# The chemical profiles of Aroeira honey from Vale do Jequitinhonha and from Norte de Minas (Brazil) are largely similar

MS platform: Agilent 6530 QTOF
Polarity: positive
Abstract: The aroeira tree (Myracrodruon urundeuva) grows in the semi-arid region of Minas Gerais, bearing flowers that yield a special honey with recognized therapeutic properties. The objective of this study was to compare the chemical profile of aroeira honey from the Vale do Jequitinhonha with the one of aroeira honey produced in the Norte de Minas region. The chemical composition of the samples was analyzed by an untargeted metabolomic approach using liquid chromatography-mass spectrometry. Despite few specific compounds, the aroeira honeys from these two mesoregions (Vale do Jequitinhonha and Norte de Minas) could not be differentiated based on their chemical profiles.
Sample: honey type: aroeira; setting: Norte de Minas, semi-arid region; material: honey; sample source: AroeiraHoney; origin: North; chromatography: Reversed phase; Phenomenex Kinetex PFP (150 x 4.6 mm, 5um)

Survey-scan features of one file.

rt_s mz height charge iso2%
524 149.023 1.1e5 1 1
524 922.010 4.2e4 1 4
524 121.029 5.2e3 - -
524 329.172 4.5e3 1 -
525 259.108 7.3e3 1 -
525 289.119 7.2e4 1 3
527 293.100 9.8e3 1 -
528 266.130 5.9e3 - -
529 371.168 2.0e4 1 -
530 227.126 6.5e4 1 2
531 425.148 5.8e3 1 -
532 188.986 5.6e3 - -
532 136.076 4.6e3 - -
532 137.060 8.1e4 1 2
532 109.065 4.9e4 1 -
532 165.055 4.5e4 1 -
532 249.007 2.5e4 1 -
532 187.037 1.6e4 - -
532 413.267 1.2e4 1 -
532 585.129 1.1e4 1 -
532 227.029 1.1e4 1 -
532 385.060 1.0e4 1 7
532 221.012 1.0e4 1 -
532 233.030 9.2e3 1 24
533 102.005 6.7e3 - -
533 184.028 5.7e3 2 -
533 170.031 5.2e3 2 -
533 144.997 6.0e3 - -
535 303.135 2.6e4 1 -
535 289.126 1.7e4 1 -
535 144.081 8.1e4 1 -
535 132.081 3.0e4 1 -
537 293.100 9.3e3 1 -
537 130.065 5.4e3 - -
538 106.065 4.8e3 - -
538 349.184 2.4e4 1 -
539 146.060 4.5e5 1 1
540 227.126 1.8e4 1 -
540 273.102 8.7e3 - -
540 135.117 5.7e3 - -
